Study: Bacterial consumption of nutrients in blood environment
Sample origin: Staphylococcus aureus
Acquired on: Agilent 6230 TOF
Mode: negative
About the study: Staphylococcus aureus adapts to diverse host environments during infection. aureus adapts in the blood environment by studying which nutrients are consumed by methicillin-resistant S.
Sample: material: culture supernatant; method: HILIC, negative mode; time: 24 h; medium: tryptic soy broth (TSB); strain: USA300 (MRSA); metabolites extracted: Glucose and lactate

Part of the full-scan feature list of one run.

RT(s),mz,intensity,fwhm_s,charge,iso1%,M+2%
93,242.026,1.6e5,4,-,-,-
93,114.933,1.2e5,8,-,-,-
93,598.272,8.3e4,4,-,-,-
93,167.007,8.1e4,4,-,-,-
93,273.073,7.8e4,7,-,-,-
93,144.029,7.8e4,6,-,-,-
93,184.975,7.2e4,6,-,-,-
93,473.158,7.0e4,7,-,-,-
93,476.154,5.7e4,19,-,-,-
94,356.146,2.9e6,4,1,18,3
94,164.011,2.7e6,9,-,-,-
94,209.029,2.2e6,9,1,7,2
94,455.214,2.0e6,5,1,24,-
94,487.186,9.9e5,6,1,25,9
94,166.008,8.9e5,9,-,-,-
94,226.011,8.1e5,7,-,-,-
94,388.119,5.0e5,4,1,20,-
94,295.051,2.0e5,5,-,-,-
94,275.088,1.8e5,12,-,-,-
94,554.283,1.6e5,4,-,-,-
94,584.257,1.5e5,3,1,37,56
94,373.025,1.2e5,4,-,-,-
94,616.231,8.6e4,3,-,-,-
94,405.150,6.4e4,6,-,-,-
94,441.201,6.1e4,4,-,-,-
94,163.059,5.3e4,10,-,-,-
94,136.989,5.2e4,6,-,-,-
94,536.207,4.7e4,4,-,-,-
94,213.007,4.6e4,10,-,-,-
94,406.146,4.6e4,4,-,-,-
95,263.079,1.3e6,5,1,14,35
95,227.102,6.5e5,4,1,13,-
95,135.029,5.4e5,7,1,6,-
95,499.204,3.6e5,5,1,25,104
95,146.045,2.4e5,6,1,7,-
95,540.267,1.2e5,5,-,-,-
95,374.155,1.1e5,5,1,22,-
95,362.147,8.3e4,4,-,-,-
95,427.182,7.7e4,6,-,-,-
95,407.163,6.3e4,5,-,-,-
95,655.295,6.3e4,4,1,35,-
95,365.105,6.2e4,5,-,-,-
95,431.176,5.5e4,5,-,-,-
95,393.143,4.9e4,5,-,-,-
95,440.121,4.5e4,5,-,-,-
96,325.080,6.7e5,5,1,12,-
96,341.048,5.1e5,4,1,15,12
96,237.984,2.7e5,15,-,-,-
96,135.970,2.1e5,13,-,-,-
96,149.044,1.9e5,8,1,6,-
96,182.021,9.8e4,5,-,-,-
96,463.161,8.3e4,5,1,30,41
96,157.008,6.5e4,6,-,-,-
96,468.138,6.5e4,6,-,-,-
96,522.192,6.5e4,6,1,34,-
96,313.095,5.4e4,4,-,-,-
97,426.103,2.0e5,4,-,-,-
97,348.132,1.9e5,6,1,19,38
97,597.181,1.9e5,5,1,27,-
97,525.162,1.5e5,5,1,25,8
97,419.067,1.4e5,7,1,15,-
97,410.132,1.3e5,5,1,18,-
97,454.122,9.4e4,8,1,22,-
97,247.024,6.6e4,6,-,-,-
97,391.067,6.6e4,3,-,-,-
97,244.022,6.2e4,5,-,-,-
98,134.891,5.4e5,12,1,11,36
98,307.006,4.1e5,7,1,7,-
98,322.975,1.3e5,6,1,10,-
98,210.913,8.7e4,6,-,-,-
98,541.154,6.9e4,7,-,-,-
98,178.840,5.7e4,7,-,-,-
99,96.969,3.7e5,10,-,-,-
99,194.945,3.3e5,7,-,-,-
99,61.988,2.8e5,15,-,-,-
99,292.922,1.8e5,5,-,-,-
99,301.042,6.9e4,6,-,-,-
99,203.066,5.6e4,12,-,-,-
99,176.838,5.1e4,14,-,-,-
100,132.945,4.8e5,9,-,-,-
100,557.132,2.5e5,6,1,24,11
100,134.940,1.9e5,9,-,-,-
100,261.064,8.2e4,9,-,-,-
100,453.031,7.4e4,6,-,-,-
100,142.974,6.2e4,9,-,-,-
100,439.017,5.2e4,6,-,-,-
101,355.054,5.2e5,7,1,13,-
101,341.039,3.4e5,6,1,12,-
101,371.025,6.7e4,6,1,17,-
101,453.097,6.3e4,7,-,-,-
101,459.156,6.1e4,14,-,-,-
101,484.098,5.0e4,7,-,-,-
101,440.139,4.9e4,6,-,-,-
102,477.209,6.0e4,10,-,-,-
102,292.999,5.7e4,9,-,-,-
102,686.175,5.3e4,8,-,-,-
103,501.147,2.6e5,6,1,24,-
103,487.131,1.5e5,6,1,21,-
103,378.143,1.1e5,8,-,-,-
103,515.162,1.0e5,7,1,28,-
103,313.019,6.7e4,4,-,-,-
103,379.028,4.7e4,8,-,-,-
103,463.194,4.7e4,8,-,-,-
104,257.077,8.2e5,9,-,-,-
104,413.060,1.6e5,4,-,-,-
104,297.052,1.3e5,7,-,-,-
104,349.053,9.5e4,7,-,-,-
104,586.235,4.7e4,6,1,33,-
105,243.061,9.6e5,8,1,12,2
105,369.070,2.3e5,5,1,14,-
105,168.989,2.1e5,5,-,-,-
105,165.039,1.4e5,10,1,7,-
105,588.198,9.6e4,8,1,31,-
105,267.073,5.7e4,7,1,13,39
105,572.220,5.3e4,6,1,32,-
105,291.097,4.9e4,5,-,-,-
106,174.837,1.5e5,8,-,-,-
106,386.118,5.7e4,8,-,-,-
106,345.102,5.2e4,6,-,-,-
107,80.974,5.6e6,17,1,1,35
107,235.048,1.8e6,6,1,10,36
107,955.972,8.8e5,35,1,20,35
107,399.151,7.1e5,5,1,20,-
107,379.135,5.9e5,6,1,21,5
107,197.807,2.5e5,8,-,-,-
107,334.116,2.4e5,7,1,21,40
107,359.118,2.1e5,6,1,16,-
107,195.810,1.9e5,8,-,-,-
107,253.058,1.6e5,7,1,10,34
107,199.804,1.3e5,8,-,-,-
107,92.927,1.1e5,7,-,-,-
107,217.081,1.1e5,7,1,12,-
107,528.231,1.0e5,5,-,-,-
107,417.162,9.5e4,5,-,-,-
107,94.924,7.6e4,7,-,-,-
107,498.219,6.5e4,5,-,-,-
107,602.210,5.5e4,4,1,31,-
107,397.144,5.2e4,5,-,-,-
108,134.865,1.4e6,5,-,-,-
108,132.867,1.3e6,5,-,-,-
108,179.055,1.1e6,6,1,8,1
108,199.071,8.1e5,6,1,10,-
108,364.127,7.0e5,6,1,22,40
108,136.862,5.3e5,5,-,-,-
108,215.032,2.2e5,6,-,-,-
108,169.833,1.1e5,8,-,-,-
108,167.835,8.2e4,9,-,-,-
108,217.029,7.6e4,6,1,9,-
108,138.859,7.0e4,5,-,-,-
108,320.100,6.8e4,5,-,-,-
108,171.830,6.0e4,8,-,-,-
108,185.022,5.7e4,15,-,-,-
109,311.054,8.7e4,3,-,-,-
109,265.058,6.6e4,12,-,-,-
110,402.994,5.0e5,3,-,-,-
110,319.043,3.9e5,4,1,10,-
110,225.006,3.2e5,4,1,9,-
110,339.059,2.8e5,3,-,-,-
110,305.023,2.6e5,4,-,-,-
110,166.974,2.3e5,7,1,3,-
110,505.097,2.0e5,4,-,-,-
110,367.056,1.8e5,5,-,-,-
110,473.000,1.6e5,3,-,-,-
110,634.175,1.4e5,4,1,27,-
110,468.138,1.1e5,7,1,22,-
110,138.979,1.1e5,4,-,-,-
110,813.255,9.2e4,4,1,35,-
110,535.109,6.2e4,3,-,-,-
110,275.043,5.5e4,3,-,-,-
110,1080.355,5.5e4,3,-,-,-
110,208.952,5.3e4,3,-,-,-
110,110.975,5.1e4,4,-,-,-
110,563.101,5.0e4,3,-,-,-
111,236.956,3.1e5,5,-,-,-
111,297.048,2.6e5,5,1,11,-
111,334.938,1.2e5,8,-,-,-
111,347.038,1.2e5,5,-,-,-
111,176.935,9.4e4,7,-,-,-
112,144.922,3.2e5,12,1,12,-
112,426.124,2.4e5,5,-,-,-
112,264.951,2.0e5,14,1,4,-
112,395.027,1.3e5,6,-,-,-
112,774.330,1.1e5,12,1,42,12
112,397.066,7.4e4,8,-,-,-
113,277.032,4.4e5,9,1,8,6
113,872.307,2.0e5,7,1,42,13
113,524.103,1.0e5,5,-,-,-
113,266.966,5.4e4,14,-,-,-
115,327.059,4.9e5,9,1,11,3
115,307.006,2.3e5,11,-,-,-
115,229.082,8.4e4,13,1,13,-
115,195.049,6.7e4,11,1,7,-
116,425.036,3.2e5,10,-,-,-
116,412.105,6.3e4,9,-,-,-
116,343.028,5.0e4,8,1,15,-
117,112.936,2.1e5,14,-,-,-
117,293.022,1.9e5,4,-,-,-
117,453.198,1.7e5,9,1,26,5
117,549.087,7.5e4,8,-,-,-
118,551.176,1.4e6,11,1,25,6
118,907.404,7.5e4,8,1,42,18
118,671.135,5.7e4,9,1,26,-
118,456.102,5.3e4,11,-,-,-
118,1005.381,5.2e4,9,1,48,19
119,700.172,8.0e4,15,1,29,8
119,196.894,5.5e4,14,-,-,-
120,649.152,2.2e5,12,1,23,7
120,215.065,6.1e4,10,-,-,-
121,313.043,4.0e5,11,1,11,3
121,210.913,1.4e5,15,-,-,-
121,769.111,1.1e5,12,1,25,8
122,411.020,5.4e5,12,1,11,4
123,867.087,6.2e4,15,1,26,11
124,508.997,5.7e4,12,1,11,-
135,292.922,7.0e6,38,1,1,3
135,390.900,7.7e5,33,-,-,-
135,610.799,1.1e5,33,-,-,-
135,488.876,9.8e4,29,-,-,-
135,452.106,7.9e4,13,-,-,-
136,592.237,1.1e5,10,1,30,7
136,690.215,9.2e4,10,1,27,7
141,493.169,1.4e5,10,1,23,4
141,512.823,1.3e5,34,-,-,-
141,591.146,1.2e5,10,1,23,7
141,196.949,6.6e4,44,-,-,-
144,194.945,3.4e6,42,-,-,-
144,917.401,5.1e4,13,1,46,15
147,753.234,9.5e4,22,1,34,10
149,510.858,1.9e5,37,-,-,-
150,412.881,2.5e5,43,-,-,-
150,78.959,1.4e5,54,-,-,-
151,96.969,1.0e6,73,-,-,-
152,142.974,5.7e5,84,-,-,-
153,728.794,6.1e4,33,-,-,-
156,630.817,7.6e4,34,1,3,-
156,438.031,7.6e4,18,1,15,-
156,233.947,7.3e4,23,-,-,-
158,340.054,6.6e4,16,1,13,-
161,196.894,9.8e4,31,-,-,-
161,307.006,7.4e4,25,1,10,5
161,669.982,5.1e4,16,1,15,7
164,452.047,2.6e5,18,1,13,-
164,210.960,8.8e4,90,-,-,-
166,693.249,1.4e5,14,1,35,10
166,1065.925,5.5e4,64,1,32,-
167,132.942,3.2e5,54,-,-,-
167,354.070,3.0e5,19,-,-,-
167,483.113,9.6e4,21,1,20,-
167,145.923,6.4e4,76,-,-,-
170,134.864,7.8e4,27,-,-,-
170,256.092,4.8e4,20,1,15,-
172,112.936,1.9e5,47,-,-,-
173,144.922,4.9e5,76,-,-,-
174,132.867,6.5e4,48,-,-,-
179,667.233,7.0e4,16,1,30,-
179,569.257,4.9e4,16,1,30,-
179,217.047,4.5e4,12,1,9,34
182,237.984,3.2e5,117,-,-,-
183,442.016,1.4e5,17,1,16,4
185,80.974,2.7e6,72,-,-,-
185,82.972,8.8e5,73,-,-,-
185,135.970,3.4e5,116,-,-,-
185,344.040,1.1e5,22,1,15,-
188,191.019,6.8e5,50,1,8,2
188,699.187,5.6e4,22,-,-,-
194,209.029,7.5e4,42,1,9,-
195,215.032,7.5e4,14,1,9,40
195,982.990,7.4e4,118,-,-,-
197,363.106,1.3e5,21,1,18,-
197,365.097,5.3e4,35,-,-,-
200,293.065,2.4e5,11,1,13,33
202,601.211,5.6e4,24,1,33,-
202,320.084,5.2e4,12,-,-,-
203,264.074,5.3e4,13,-,-,-
206,349.091,8.2e4,32,1,18,48
209,312.059,5.4e4,20,-,-,-
209,486.184,5.0e4,22,1,27,16
211,250.059,2.1e5,13,1,14,33
212,277.079,6.4e4,14,1,17,-
215,261.055,9.5e4,22,-,-,-
215,393.118,4.6e4,26,-,-,-
218,136.890,1.7e5,85,-,-,-
218,263.055,1.1e5,14,-,-,-
218,135.894,5.5e4,85,-,-,-
218,348.168,4.9e4,39,-,-,-
219,134.893,4.5e5,88,-,-,-
221,379.099,3.0e5,33,1,17,34
226,523.252,1.3e6,23,1,29,-
226,612.263,5.3e4,29,1,36,-
237,539.138,7.2e4,15,1,25,38
238,377.085,3.2e5,54,-,-,-
241,215.032,7.9e5,15,-,-,-
241,217.029,2.8e5,14,1,8,2
241,242.050,9.5e4,16,1,11,-
241,225.061,5.0e4,14,-,-,-
243,216.038,6.1e4,29,-,-,-
243,293.051,5.3e4,12,-,-,-
244,277.070,4.9e5,13,1,12,33
244,304.089,1.3e5,13,-,-,-
249,339.096,3.4e5,13,1,17,37
249,461.217,3.3e5,24,1,26,36
249,329.092,7.7e4,14,1,20,-
250,425.243,1.4e5,23,1,26,-
250,552.266,6.4e4,49,-,-,-
250,265.130,5.8e4,45,-,-,-
250,112.039,5.1e4,67,-,-,-
250,137.034,4.9e4,19,-,-,-
250,448.228,4.5e4,16,-,-,-
252,130.956,5.3e4,65,-,-,-
253,525.248,7.2e5,47,1,31,38
253,61.988,4.1e5,129,-,-,-
253,389.123,1.1e5,31,-,-,-
255,323.102,2.1e5,12,-,-,-
255,480.151,9.7e4,18,1,26,40
255,325.104,7.6e4,8,1,19,-
255,489.270,6.4e4,33,1,30,-
255,372.212,5.7e4,57,1,25,-
255,350.174,5.1e4,6,-,-,-
256,237.088,8.3e4,75,-,-,-
257,603.265,4.7e4,32,1,37,-
258,553.232,1.7e5,36,-,-,-
259,475.264,4.6e4,41,1,31,-
262,453.194,1.3e5,37,1,28,46
262,435.236,7.8e4,55,-,-,-
263,325.114,7.7e4,9,-,-,-
264,479.260,4.9e4,48,-,-,-
265,487.303,6.6e4,10,-,-,-
265,442.222,5.0e4,11,-,-,-
265,455.243,4.7e4,36,-,-,-
268,391.101,2.1e6,14,1,15,35
268,418.119,3.3e5,14,1,15,-
268,401.130,1.6e5,15,-,-,-
269,469.117,3.7e5,14,1,18,5
271,420.128,5.4e4,12,1,22,29
273,615.261,5.3e4,13,1,36,18
273,499.185,5.2e4,21,1,30,-
274,888.270,4.7e4,12,1,44,19
277,402.121,9.4e4,5,1,30,-
278,295.106,7.1e4,52,-,-,-
279,336.168,1.4e5,40,1,20,35
280,364.169,1.2e5,47,-,-,-
280,236.023,6.7e4,7,-,-,-
282,91.003,4.3e6,99,1,3,1
282,632.297,5.0e4,8,-,-,-
283,681.177,5.4e4,13,1,35,-
284,362.100,4.3e5,14,1,19,36
284,440.118,6.8e4,11,1,22,-
284,389.121,5.0e4,14,-,-,-
285,373.122,9.7e4,27,-,-,-
287,378.095,6.0e4,19,-,-,-
288,239.058,2.0e5,4,-,-,-
288,401.116,9.2e4,16,-,-,-
288,203.081,6.9e4,4,-,-,-
288,241.055,6.9e4,4,-,-,-
288,588.109,6.4e4,9,1,27,-
288,271.069,5.8e4,5,-,-,-
288,491.255,5.6e4,6,1,36,-
289,326.124,1.9e5,16,1,22,-
290,259.129,3.1e6,24,1,14,2
290,180.065,7.2e4,5,-,-,-
290,457.263,6.7e4,42,1,29,-
291,245.113,7.4e5,21,1,12,-
291,322.152,7.2e5,12,1,16,33
291,425.272,6.1e5,7,1,25,5
291,461.242,2.8e5,19,1,26,39
291,448.228,2.8e5,5,1,27,7
291,445.222,2.2e5,21,1,25,36
291,164.070,1.8e5,6,1,12,-
291,409.244,1.5e5,6,1,24,-
291,485.260,1.5e5,8,1,32,-
291,200.047,1.2e5,6,1,11,-
291,171.005,1.1e5,12,-,-,-
291,376.197,9.9e4,22,1,24,-
291,400.167,9.4e4,18,-,-,-
291,362.179,9.4e4,15,1,35,-
291,380.190,8.4e4,55,-,-,-
291,582.270,7.9e4,13,1,33,41
291,263.996,7.3e4,6,1,24,-
291,210.076,6.1e4,6,-,-,-
291,229.119,6.1e4,6,1,15,-
291,326.204,5.7e4,16,1,19,-
291,340.222,5.7e4,7,1,23,-
291,488.263,5.6e4,20,-,-,-
291,421.217,5.5e4,8,-,-,-
291,465.245,4.9e4,4,-,-,-
291,349.169,4.8e4,22,-,-,-
291,451.231,4.7e4,21,-,-,-
292,268.095,7.9e4,7,-,-,-
293,539.264,1.7e5,8,1,31,31
293,309.111,4.8e4,14,-,-,-
294,292.139,1.8e5,16,-,-,-
294,355.137,4.9e4,14,-,-,-
295,545.282,1.9e5,5,-,-,-
295,471.280,1.3e5,5,-,-,-
295,216.042,9.2e4,8,-,-,-
295,406.194,6.8e4,5,-,-,-
295,408.182,5.9e4,10,-,-,-
296,344.182,2.5e5,19,-,-,-
296,429.235,1.9e5,7,1,24,-
296,546.293,7.4e4,10,-,-,-
